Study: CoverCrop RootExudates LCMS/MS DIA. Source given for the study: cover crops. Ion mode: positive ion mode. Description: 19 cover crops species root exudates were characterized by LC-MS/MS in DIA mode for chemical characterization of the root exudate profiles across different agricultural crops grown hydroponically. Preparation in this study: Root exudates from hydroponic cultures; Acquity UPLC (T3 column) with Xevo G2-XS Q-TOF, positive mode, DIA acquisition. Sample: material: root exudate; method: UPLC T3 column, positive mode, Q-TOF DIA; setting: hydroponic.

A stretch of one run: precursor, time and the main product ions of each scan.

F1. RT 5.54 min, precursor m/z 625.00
mz = [599.259, 577.393, 565.365, 564.362, 562.347, 537.323, 480.158, 479.156, 475.251, 464.310, 431.226, 389.214, 375.235, 364.146, 363.142, 341.101, 307.152, 305.102, 279.094, 265.108, 247.059, 237.117, 210.149, 207.066, 201.047, 189.129, 149.024, 133.101, 119.085, 115.054, 114.092, 112.112, 107.086, 105.070, 91.054, 84.960]
height = [186, 207, 286, 999, 126, 123, 180, 846, 264, 285, 619, 128, 147, 154, 842, 368, 269, 113, 180, 398, 122, 145, 116, 369, 175, 145, 358, 142, 170, 150, 331, 120, 125, 171, 212, 174]

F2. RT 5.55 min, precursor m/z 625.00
mz = [599.261, 577.393, 565.366, 564.362, 542.381, 537.323, 480.157, 479.199, 479.156, 475.251, 464.309, 431.225, 389.213, 363.142, 341.102, 307.152, 279.095, 265.108, 237.117, 228.166, 210.148, 207.066, 201.048, 189.128, 149.024, 147.117, 133.101, 128.063, 119.086, 115.055, 114.092, 112.112, 107.086, 105.070, 91.055, 84.960]
height = [164, 161, 294, 999, 102, 109, 115, 103, 701, 187, 305, 355, 106, 620, 418, 232, 170, 336, 144, 129, 116, 332, 140, 111, 292, 104, 114, 110, 144, 139, 327, 112, 102, 152, 184, 141]

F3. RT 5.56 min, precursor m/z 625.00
mz = [599.260, 577.394, 565.364, 564.363, 537.322, 481.275, 480.158, 479.196, 479.158, 475.251, 464.310, 431.226, 396.273, 389.216, 363.143, 341.101, 307.152, 305.103, 279.094, 265.108, 237.116, 210.149, 207.066, 203.144, 201.047, 189.129, 157.101, 149.024, 133.100, 119.086, 115.054, 114.092, 112.112, 105.070, 91.055, 84.960]
height = [126, 151, 296, 999, 111, 115, 137, 161, 779, 129, 286, 272, 117, 125, 500, 377, 224, 121, 179, 378, 139, 111, 333, 145, 162, 112, 110, 332, 139, 161, 148, 339, 118, 189, 193, 180]

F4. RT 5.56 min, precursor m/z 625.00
mz = [577.393, 565.366, 564.362, 554.222, 537.325, 481.273, 480.161, 479.198, 479.160, 464.310, 431.226, 398.219, 396.273, 389.213, 363.143, 341.102, 307.152, 305.102, 279.096, 265.108, 210.148, 207.066, 203.144, 201.047, 189.128, 149.023, 133.099, 128.063, 119.086, 115.055, 114.092, 112.112, 107.086, 105.071, 91.054, 84.960]
height = [120, 292, 999, 117, 123, 156, 200, 143, 973, 194, 294, 124, 131, 145, 479, 269, 230, 128, 235, 447, 120, 404, 174, 184, 117, 326, 125, 130, 177, 160, 328, 137, 120, 168, 196, 167]

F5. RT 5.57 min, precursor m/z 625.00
mz = [565.366, 564.362, 554.222, 537.324, 535.287, 481.271, 480.157, 479.159, 464.307, 431.225, 398.221, 396.272, 389.212, 363.143, 345.132, 341.103, 307.152, 305.101, 279.094, 265.108, 228.164, 226.158, 210.149, 207.066, 203.144, 201.047, 157.101, 149.024, 133.101, 119.086, 115.055, 114.092, 112.113, 105.071, 91.055, 84.960]
height = [226, 767, 145, 122, 140, 195, 173, 999, 132, 364, 234, 141, 155, 398, 124, 122, 194, 127, 195, 466, 138, 125, 129, 411, 223, 180, 141, 338, 136, 160, 163, 371, 160, 171, 213, 182]

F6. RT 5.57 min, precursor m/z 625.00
mz = [565.365, 564.363, 554.223, 538.295, 537.323, 535.288, 481.274, 480.159, 479.155, 432.229, 431.226, 419.261, 398.721, 398.220, 396.272, 389.214, 363.143, 345.133, 344.258, 307.152, 279.094, 265.108, 238.158, 207.066, 203.144, 201.047, 149.024, 133.087, 128.063, 119.086, 115.055, 114.092, 112.112, 105.071, 91.055, 84.960]
height = [156, 535, 135, 267, 137, 158, 253, 196, 999, 136, 535, 163, 145, 417, 176, 163, 398, 191, 159, 177, 231, 588, 163, 461, 294, 207, 405, 167, 136, 190, 158, 402, 166, 192, 235, 235]

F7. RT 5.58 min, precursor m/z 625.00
mz = [597.345, 564.363, 538.798, 538.297, 537.325, 535.287, 481.277, 480.157, 479.154, 431.226, 419.262, 398.721, 398.220, 396.273, 389.214, 363.142, 349.195, 345.132, 344.258, 279.094, 265.108, 238.160, 228.167, 207.066, 203.143, 201.047, 149.024, 133.088, 128.063, 119.086, 115.054, 114.092, 112.113, 105.070, 91.055, 84.960]
height = [142, 338, 292, 682, 155, 158, 212, 205, 999, 580, 203, 198, 593, 314, 140, 403, 146, 221, 201, 232, 601, 171, 167, 474, 360, 200, 387, 225, 175, 167, 186, 425, 185, 182, 271, 242]

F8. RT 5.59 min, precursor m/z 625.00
mz = [564.362, 539.298, 538.797, 538.295, 537.323, 535.290, 507.687, 481.276, 480.157, 479.154, 431.226, 419.262, 398.721, 398.220, 396.271, 363.143, 349.196, 345.133, 344.259, 279.094, 265.108, 240.176, 207.066, 203.143, 201.048, 149.024, 133.087, 119.086, 115.054, 114.092, 112.112, 105.070, 91.055, 84.960]
height = [224, 186, 501, 999, 133, 192, 161, 166, 160, 840, 387, 159, 164, 483, 408, 277, 124, 168, 140, 203, 499, 188, 398, 311, 183, 357, 218, 166, 144, 352, 146, 165, 197, 180]

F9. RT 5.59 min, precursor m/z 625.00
mz = [593.315, 564.362, 546.282, 539.299, 538.797, 538.296, 537.322, 535.289, 507.687, 505.373, 481.274, 480.157, 479.153, 477.259, 431.226, 419.260, 398.220, 396.273, 363.143, 279.094, 265.108, 240.175, 238.160, 207.066, 203.143, 201.048, 149.024, 133.088, 128.063, 119.086, 115.055, 114.092, 112.112, 105.070, 91.054, 84.960]
height = [87, 167, 101, 165, 476, 999, 81, 153, 87, 140, 84, 88, 456, 97, 167, 103, 197, 351, 168, 108, 297, 154, 92, 269, 116, 104, 231, 138, 92, 92, 83, 205, 86, 89, 108, 107]

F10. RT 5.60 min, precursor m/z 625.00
mz = [593.314, 564.362, 546.283, 539.300, 538.797, 538.296, 537.323, 535.290, 505.373, 481.275, 480.157, 479.153, 477.262, 431.225, 419.261, 398.220, 396.272, 363.143, 279.095, 265.107, 240.175, 238.160, 229.048, 228.167, 207.066, 201.047, 149.024, 133.087, 128.064, 119.086, 115.055, 114.092, 112.113, 105.070, 91.055, 84.961]
height = [115, 276, 104, 178, 504, 999, 83, 122, 281, 81, 96, 471, 143, 108, 114, 120, 367, 178, 121, 324, 194, 106, 83, 111, 306, 101, 263, 147, 91, 87, 81, 207, 87, 93, 118, 131]

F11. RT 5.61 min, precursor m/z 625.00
mz = [593.315, 565.367, 564.362, 546.284, 545.285, 539.300, 538.797, 538.296, 535.290, 506.374, 505.373, 481.275, 480.158, 479.153, 477.263, 419.263, 403.100, 396.272, 363.143, 279.094, 265.108, 240.175, 238.159, 231.058, 229.049, 207.066, 201.048, 149.024, 133.087, 119.086, 115.055, 114.092, 112.112, 105.070, 91.054, 84.960]
height = [180, 159, 514, 132, 160, 193, 456, 999, 157, 157, 666, 163, 182, 834, 232, 180, 166, 453, 313, 200, 606, 331, 250, 135, 179, 535, 161, 492, 193, 131, 123, 320, 131, 131, 174, 188]

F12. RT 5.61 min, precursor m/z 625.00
mz = [593.318, 565.364, 564.362, 545.286, 538.798, 538.296, 537.326, 535.290, 506.374, 505.372, 481.274, 480.157, 479.153, 477.265, 419.262, 403.101, 398.220, 396.272, 363.143, 279.094, 265.108, 240.175, 238.159, 231.058, 229.048, 207.066, 201.047, 149.024, 133.088, 119.086, 115.054, 114.092, 112.112, 105.070, 91.054, 84.960]
height = [118, 122, 451, 144, 228, 461, 120, 115, 183, 703, 120, 204, 999, 232, 184, 206, 118, 323, 337, 156, 712, 328, 319, 252, 246, 596, 158, 571, 159, 106, 117, 317, 121, 123, 129, 168]

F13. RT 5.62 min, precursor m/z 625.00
mz = [564.362, 538.297, 537.323, 506.375, 505.371, 481.275, 480.156, 479.153, 477.262, 419.260, 403.100, 398.220, 396.272, 363.143, 325.127, 279.094, 266.111, 265.107, 240.174, 238.159, 231.058, 229.048, 207.066, 201.047, 189.056, 152.063, 149.024, 133.087, 128.063, 119.086, 115.055, 114.092, 112.113, 105.070, 91.055, 84.960]
height = [234, 145, 101, 120, 420, 97, 198, 999, 140, 131, 175, 139, 158, 253, 98, 130, 102, 664, 222, 253, 323, 195, 540, 110, 89, 96, 539, 102, 88, 87, 89, 226, 106, 102, 115, 123]

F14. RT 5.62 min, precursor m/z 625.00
mz = [564.362, 537.323, 505.372, 481.276, 480.157, 479.153, 477.261, 419.262, 403.101, 398.220, 396.272, 363.143, 325.128, 302.212, 279.095, 276.104, 266.110, 265.108, 240.174, 238.159, 231.058, 229.048, 207.066, 201.047, 189.055, 152.064, 149.024, 133.088, 128.064, 119.085, 115.055, 114.092, 112.112, 105.070, 91.055, 84.960]
height = [140, 90, 220, 66, 217, 999, 79, 136, 127, 178, 105, 199, 116, 68, 100, 66, 98, 670, 174, 190, 351, 159, 506, 93, 92, 106, 457, 93, 78, 69, 87, 192, 77, 81, 99, 108]

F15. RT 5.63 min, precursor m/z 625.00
mz = [564.361, 537.324, 505.371, 480.157, 479.152, 477.254, 419.262, 403.100, 398.219, 396.271, 363.143, 349.191, 325.127, 302.213, 279.095, 276.102, 266.112, 265.108, 240.175, 238.159, 231.058, 229.048, 207.066, 201.047, 189.055, 152.063, 149.024, 133.088, 128.063, 119.086, 115.054, 114.091, 112.113, 105.070, 91.055, 84.960]
height = [153, 78, 94, 206, 999, 71, 145, 114, 229, 101, 146, 75, 124, 77, 126, 80, 94, 671, 157, 140, 321, 140, 489, 106, 80, 102, 453, 111, 80, 76, 89, 184, 78, 82, 106, 112]

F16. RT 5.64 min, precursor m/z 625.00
mz = [565.366, 564.362, 537.324, 480.157, 479.153, 435.236, 419.261, 403.101, 398.722, 398.219, 396.272, 363.143, 325.126, 279.095, 276.103, 266.113, 265.108, 240.174, 238.159, 231.058, 229.049, 207.066, 201.048, 191.143, 189.055, 152.064, 149.024, 133.088, 128.062, 119.086, 115.055, 114.092, 112.113, 105.070, 91.055, 84.960]
height = [102, 311, 110, 196, 999, 100, 210, 109, 102, 290, 115, 105, 130, 131, 148, 95, 667, 142, 107, 270, 124, 483, 107, 81, 86, 97, 416, 138, 79, 90, 114, 224, 99, 114, 131, 135]

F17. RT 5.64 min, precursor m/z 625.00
mz = [565.365, 564.363, 537.326, 480.158, 479.153, 435.237, 419.261, 403.101, 398.722, 398.219, 396.272, 345.133, 325.126, 279.095, 276.103, 266.111, 265.107, 240.175, 238.159, 231.058, 207.066, 201.047, 191.144, 149.024, 141.070, 133.088, 128.062, 121.101, 119.086, 115.054, 114.092, 112.113, 105.071, 100.112, 91.054, 84.960]
height = [163, 599, 119, 210, 999, 87, 239, 116, 100, 281, 99, 110, 132, 168, 167, 102, 723, 141, 86, 171, 461, 155, 125, 412, 84, 133, 102, 82, 102, 135, 316, 106, 129, 86, 151, 151]

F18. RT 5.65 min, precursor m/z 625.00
mz = [565.365, 564.362, 537.322, 519.261, 510.198, 480.157, 479.153, 427.130, 419.261, 403.102, 398.218, 396.271, 325.127, 279.095, 276.103, 266.112, 265.108, 240.174, 222.128, 210.148, 207.066, 201.047, 191.144, 189.055, 149.024, 145.101, 133.087, 128.064, 119.086, 115.055, 114.091, 112.113, 105.070, 100.112, 91.054, 84.960]
height = [221, 704, 83, 99, 92, 223, 999, 83, 232, 117, 172, 93, 132, 141, 100, 117, 724, 140, 83, 89, 442, 131, 124, 91, 365, 84, 85, 107, 118, 128, 259, 113, 130, 83, 138, 146]

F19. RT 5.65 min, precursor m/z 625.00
mz = [565.366, 564.362, 560.307, 542.380, 537.322, 519.262, 510.197, 501.135, 480.155, 479.153, 427.129, 419.262, 403.101, 398.207, 396.272, 325.126, 279.095, 266.112, 265.108, 240.174, 222.129, 210.149, 208.112, 207.066, 201.047, 189.055, 149.024, 133.087, 128.063, 119.086, 115.054, 114.092, 112.113, 105.071, 91.055, 84.960]
height = [193, 634, 152, 67, 67, 168, 73, 69, 198, 999, 83, 181, 82, 95, 77, 133, 129, 105, 711, 99, 141, 81, 103, 405, 103, 76, 336, 76, 84, 81, 95, 260, 81, 98, 114, 128]

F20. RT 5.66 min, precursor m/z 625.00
mz = [565.365, 564.362, 561.311, 560.810, 560.308, 542.379, 520.265, 519.260, 510.195, 480.157, 479.153, 475.251, 427.129, 420.233, 419.262, 403.100, 325.126, 279.095, 266.111, 265.107, 240.175, 229.048, 222.128, 210.149, 208.112, 207.066, 201.048, 189.055, 149.024, 119.085, 115.055, 114.091, 112.112, 105.070, 91.055, 84.960]
height = [152, 539, 66, 134, 291, 62, 92, 254, 73, 213, 999, 118, 63, 95, 156, 84, 148, 106, 107, 654, 94, 74, 232, 73, 142, 387, 85, 77, 322, 71, 73, 196, 77, 84, 81, 88]

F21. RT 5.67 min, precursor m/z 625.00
mz = [565.366, 564.362, 561.311, 560.810, 560.308, 520.263, 519.260, 510.196, 480.157, 479.153, 475.250, 469.110, 439.162, 420.233, 419.261, 403.101, 325.126, 279.094, 266.111, 265.107, 240.175, 237.077, 229.048, 223.134, 222.128, 208.112, 207.103, 207.066, 201.047, 189.056, 149.024, 133.087, 114.091, 105.070, 91.055, 84.960]
height = [104, 341, 92, 245, 482, 100, 327, 74, 204, 999, 207, 115, 67, 149, 121, 78, 178, 87, 90, 633, 84, 71, 86, 62, 299, 175, 70, 383, 77, 80, 328, 87, 159, 67, 70, 87]

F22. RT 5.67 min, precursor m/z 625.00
mz = [564.362, 561.311, 560.810, 560.309, 520.266, 519.261, 510.198, 480.157, 479.153, 476.256, 475.252, 469.111, 420.734, 420.234, 419.260, 403.100, 325.126, 279.094, 266.111, 265.107, 240.175, 237.076, 229.048, 223.133, 222.128, 208.112, 207.105, 207.066, 201.047, 193.051, 189.056, 149.024, 133.085, 114.091, 91.055, 84.960]
height = [174, 98, 293, 565, 101, 313, 68, 200, 999, 65, 319, 212, 64, 198, 115, 64, 173, 76, 95, 611, 65, 118, 85, 64, 283, 170, 68, 387, 75, 64, 85, 349, 73, 150, 68, 74]

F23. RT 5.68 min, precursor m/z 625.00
mz = [618.457, 564.360, 561.311, 560.810, 560.308, 520.263, 519.261, 510.197, 480.158, 479.154, 476.254, 475.251, 470.114, 469.111, 420.734, 420.233, 419.261, 403.100, 325.127, 279.094, 266.111, 265.108, 237.076, 229.048, 222.128, 208.112, 207.105, 207.066, 201.047, 193.050, 189.056, 149.024, 133.087, 114.092, 91.054, 84.960]
height = [68, 80, 104, 243, 503, 89, 289, 71, 201, 999, 85, 374, 65, 311, 89, 243, 107, 65, 172, 75, 81, 610, 173, 86, 271, 153, 73, 385, 71, 100, 82, 388, 89, 161, 66, 77]

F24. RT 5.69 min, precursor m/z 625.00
mz = [618.456, 617.279, 567.298, 560.810, 560.308, 520.265, 519.261, 510.196, 480.161, 479.199, 479.158, 476.255, 475.251, 470.115, 469.111, 427.200, 420.734, 420.233, 419.261, 327.124, 325.126, 279.095, 266.112, 265.108, 237.076, 229.048, 222.128, 208.113, 207.065, 193.050, 189.056, 149.024, 133.088, 114.092, 91.055, 84.960]
height = [130, 90, 67, 156, 308, 72, 216, 73, 196, 75, 999, 71, 348, 98, 436, 67, 76, 219, 89, 65, 171, 85, 76, 561, 218, 74, 188, 117, 378, 118, 77, 393, 71, 177, 74, 76]

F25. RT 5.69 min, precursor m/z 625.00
mz = [618.456, 617.278, 577.394, 560.811, 560.309, 519.263, 510.195, 480.160, 479.198, 479.162, 476.254, 475.251, 470.114, 469.110, 427.196, 420.233, 419.260, 363.143, 325.126, 279.095, 266.111, 265.108, 237.076, 228.165, 222.128, 208.112, 207.066, 201.047, 193.050, 189.055, 149.023, 114.091, 112.113, 105.070, 91.054, 84.960]
height = [172, 85, 62, 70, 137, 136, 88, 152, 77, 999, 61, 265, 123, 602, 63, 157, 84, 70, 148, 85, 72, 504, 304, 61, 120, 86, 346, 84, 177, 70, 370, 178, 60, 65, 72, 78]

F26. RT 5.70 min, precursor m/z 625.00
mz = [618.456, 577.395, 560.308, 519.268, 510.196, 480.196, 480.158, 479.166, 477.249, 475.251, 470.114, 469.111, 463.287, 435.203, 420.234, 419.261, 325.126, 279.095, 266.110, 265.108, 240.175, 238.079, 237.076, 222.128, 208.112, 207.066, 201.048, 193.050, 149.024, 119.086, 115.054, 114.092, 112.112, 105.070, 91.054, 84.960]
height = [141, 57, 59, 101, 109, 74, 108, 999, 53, 174, 191, 891, 60, 54, 84, 68, 133, 78, 65, 455, 70, 57, 450, 62, 51, 297, 65, 230, 353, 54, 55, 183, 59, 63, 67, 86]

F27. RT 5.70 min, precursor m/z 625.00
mz = [618.456, 577.394, 519.273, 510.196, 480.198, 480.164, 479.167, 475.251, 470.115, 469.111, 463.285, 435.201, 420.232, 419.261, 325.127, 279.094, 266.111, 265.107, 240.175, 238.080, 237.076, 222.128, 210.148, 207.066, 201.047, 193.051, 157.100, 149.024, 128.064, 119.086, 115.054, 114.091, 112.113, 105.070, 91.055, 84.960]
height = [88, 65, 76, 86, 56, 127, 875, 131, 213, 999, 66, 48, 61, 54, 88, 78, 52, 390, 96, 68, 524, 45, 53, 259, 80, 277, 45, 322, 45, 48, 60, 145, 56, 59, 70, 79]

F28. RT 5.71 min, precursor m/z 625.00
mz = [618.454, 577.393, 519.276, 510.197, 480.183, 480.153, 479.169, 475.250, 470.114, 469.110, 463.286, 435.202, 427.129, 420.232, 419.262, 325.126, 279.095, 276.102, 266.112, 265.108, 240.175, 238.080, 237.076, 207.065, 201.047, 193.050, 157.100, 149.024, 133.099, 128.062, 115.055, 114.091, 112.112, 105.070, 91.055, 84.960]
height = [61, 112, 58, 77, 206, 53, 923, 144, 224, 999, 75, 66, 65, 98, 67, 69, 84, 94, 69, 403, 153, 60, 502, 263, 85, 264, 66, 320, 53, 57, 75, 176, 60, 67, 72, 96]

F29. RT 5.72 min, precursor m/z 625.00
mz = [577.393, 480.192, 480.156, 479.172, 477.250, 475.251, 470.114, 469.111, 463.287, 435.201, 427.129, 420.734, 420.234, 315.177, 309.066, 279.093, 276.102, 266.112, 265.108, 240.176, 237.076, 210.149, 207.066, 205.123, 201.048, 193.050, 157.101, 149.069, 149.024, 128.064, 119.085, 115.055, 114.092, 105.070, 91.054, 84.960]
height = [149, 124, 62, 999, 54, 154, 135, 629, 88, 62, 72, 55, 167, 66, 67, 94, 196, 56, 404, 205, 334, 57, 250, 56, 92, 169, 66, 58, 296, 67, 61, 78, 198, 66, 82, 100]

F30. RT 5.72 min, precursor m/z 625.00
mz = [577.393, 480.194, 480.168, 479.173, 475.252, 469.111, 463.286, 457.250, 435.200, 420.734, 420.233, 315.177, 309.066, 279.093, 277.106, 276.102, 266.111, 265.108, 240.175, 237.077, 207.066, 201.047, 199.031, 193.051, 157.101, 149.070, 149.024, 133.087, 128.063, 119.085, 115.055, 114.092, 112.113, 105.070, 91.055, 84.960]
height = [188, 123, 102, 999, 158, 288, 92, 63, 69, 96, 291, 101, 106, 82, 73, 328, 63, 407, 216, 149, 272, 80, 64, 80, 65, 58, 283, 78, 70, 63, 86, 193, 62, 71, 91, 99]

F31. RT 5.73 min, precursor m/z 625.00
mz = [582.323, 577.394, 480.193, 480.162, 479.173, 475.251, 469.110, 463.287, 435.200, 427.194, 420.734, 420.232, 315.177, 309.065, 279.094, 277.104, 276.102, 266.111, 265.107, 254.212, 240.175, 237.076, 229.048, 207.065, 201.046, 149.071, 149.023, 133.085, 128.063, 119.086, 115.055, 114.091, 112.112, 105.070, 91.054, 84.960]
height = [97, 182, 131, 98, 999, 166, 92, 91, 65, 75, 129, 319, 129, 96, 102, 93, 448, 64, 394, 95, 198, 62, 77, 298, 90, 67, 286, 68, 66, 62, 73, 187, 72, 63, 79, 99]

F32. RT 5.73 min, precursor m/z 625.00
mz = [582.823, 582.322, 577.393, 480.188, 479.191, 479.174, 475.250, 463.286, 435.199, 435.127, 427.196, 420.734, 420.233, 405.116, 399.167, 315.177, 279.095, 277.105, 276.102, 265.108, 254.212, 240.175, 229.048, 210.147, 207.066, 201.048, 149.070, 149.023, 133.087, 128.063, 115.054, 114.092, 112.112, 105.070, 91.055, 84.960]
height = [97, 201, 164, 230, 338, 999, 184, 89, 80, 78, 126, 121, 321, 74, 66, 163, 106, 100, 458, 392, 121, 172, 115, 62, 339, 87, 77, 343, 94, 64, 68, 204, 66, 62, 80, 94]

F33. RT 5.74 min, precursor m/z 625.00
mz = [583.326, 582.823, 582.322, 577.394, 496.181, 480.190, 479.183, 475.250, 463.287, 435.200, 435.127, 427.197, 420.735, 420.233, 405.116, 315.178, 279.095, 277.105, 276.102, 265.108, 254.211, 252.175, 240.175, 229.048, 207.066, 201.047, 149.069, 149.024, 133.089, 128.063, 119.086, 114.092, 112.112, 105.070, 91.054, 84.960]
height = [71, 148, 288, 105, 59, 199, 999, 127, 70, 67, 96, 111, 65, 184, 95, 136, 70, 63, 260, 285, 78, 61, 103, 151, 288, 59, 59, 344, 85, 51, 52, 148, 52, 54, 61, 69]

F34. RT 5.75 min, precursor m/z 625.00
mz = [618.455, 583.325, 582.823, 582.322, 577.393, 496.180, 480.190, 479.185, 475.251, 463.287, 435.202, 435.127, 431.225, 427.197, 420.232, 405.116, 399.167, 315.178, 301.073, 279.095, 276.102, 265.108, 252.175, 240.175, 229.048, 207.066, 201.047, 166.051, 149.071, 149.024, 133.086, 114.092, 112.112, 105.070, 91.054, 84.960]
height = [65, 90, 212, 439, 87, 75, 223, 999, 103, 77, 82, 172, 61, 86, 109, 140, 56, 149, 57, 74, 145, 274, 68, 101, 221, 333, 62, 63, 81, 422, 71, 147, 54, 60, 66, 73]

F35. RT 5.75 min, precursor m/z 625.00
mz = [618.455, 591.299, 583.325, 582.822, 582.321, 577.392, 555.324, 496.180, 480.191, 479.186, 475.250, 463.287, 442.245, 435.199, 435.126, 431.224, 405.116, 315.177, 301.072, 279.094, 276.103, 265.108, 252.174, 240.174, 232.069, 229.048, 207.065, 201.047, 166.050, 149.070, 149.023, 133.088, 114.092, 112.113, 91.055, 84.960]
height = [151, 85, 95, 226, 428, 69, 113, 117, 237, 999, 80, 99, 73, 86, 277, 83, 155, 200, 76, 80, 83, 289, 70, 114, 75, 345, 428, 66, 110, 86, 525, 90, 166, 69, 74, 80]

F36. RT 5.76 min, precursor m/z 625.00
mz = [618.456, 591.300, 582.823, 582.322, 555.324, 521.291, 496.180, 480.193, 479.187, 475.251, 463.286, 442.246, 436.130, 435.200, 435.127, 431.226, 405.116, 327.122, 321.105, 315.178, 301.072, 279.094, 265.109, 252.175, 240.174, 232.070, 229.048, 207.066, 201.048, 171.006, 166.051, 149.024, 138.091, 114.092, 91.054, 84.960]
height = [216, 119, 146, 290, 164, 79, 160, 245, 999, 75, 105, 155, 88, 80, 444, 85, 159, 121, 79, 270, 80, 100, 298, 81, 114, 87, 570, 489, 100, 77, 144, 620, 86, 178, 86, 87]

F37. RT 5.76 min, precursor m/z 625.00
mz = [618.456, 591.298, 582.823, 582.322, 555.324, 496.181, 480.192, 479.187, 475.251, 463.287, 442.748, 442.246, 436.130, 435.127, 431.225, 405.116, 327.122, 321.106, 315.178, 279.207, 279.095, 265.109, 252.175, 240.175, 232.070, 229.048, 207.066, 201.047, 171.006, 166.051, 149.024, 138.092, 114.092, 112.113, 91.055, 84.960]
height = [203, 96, 84, 156, 155, 154, 235, 999, 87, 118, 104, 273, 136, 661, 89, 138, 202, 149, 351, 91, 102, 303, 89, 149, 101, 819, 580, 88, 106, 143, 647, 100, 214, 84, 94, 99]

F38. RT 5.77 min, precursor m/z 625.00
mz = [618.455, 591.298, 555.324, 496.180, 480.191, 479.186, 475.252, 463.287, 442.747, 442.245, 436.130, 435.127, 405.116, 327.121, 321.105, 315.178, 279.207, 279.094, 265.109, 252.175, 240.175, 232.070, 230.051, 229.048, 207.065, 201.046, 171.005, 166.050, 149.024, 138.092, 115.054, 114.092, 112.113, 105.070, 91.055, 84.960]
height = [146, 79, 89, 137, 201, 845, 124, 117, 116, 288, 162, 862, 114, 204, 145, 410, 121, 103, 256, 82, 144, 80, 109, 999, 617, 99, 119, 92, 619, 80, 77, 217, 79, 80, 92, 95]

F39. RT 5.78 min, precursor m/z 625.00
mz = [618.454, 496.181, 480.192, 479.186, 475.251, 463.287, 442.748, 442.246, 436.130, 435.127, 405.116, 327.122, 321.106, 315.178, 279.207, 279.093, 277.143, 265.108, 252.174, 240.175, 232.070, 230.051, 229.048, 208.070, 207.066, 201.046, 171.005, 162.092, 149.023, 119.086, 115.054, 114.091, 112.113, 105.070, 91.054, 84.960]
height = [68, 77, 133, 590, 131, 89, 80, 201, 164, 841, 62, 128, 97, 370, 103, 86, 78, 180, 78, 120, 72, 111, 999, 61, 565, 75, 127, 63, 488, 66, 59, 180, 64, 67, 75, 85]

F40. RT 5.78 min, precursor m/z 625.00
mz = [575.894, 519.277, 510.196, 480.193, 479.187, 475.250, 463.287, 442.245, 436.130, 435.126, 331.082, 327.121, 321.107, 316.180, 315.178, 289.141, 279.207, 279.093, 265.108, 252.176, 240.175, 230.051, 229.048, 208.070, 207.065, 201.046, 171.005, 149.023, 128.064, 119.086, 115.055, 114.091, 112.113, 105.070, 91.054, 84.960]
height = [55, 78, 66, 113, 498, 139, 95, 124, 150, 820, 81, 72, 63, 58, 388, 57, 72, 79, 145, 82, 110, 105, 999, 60, 490, 71, 123, 430, 55, 55, 62, 172, 58, 62, 69, 82]
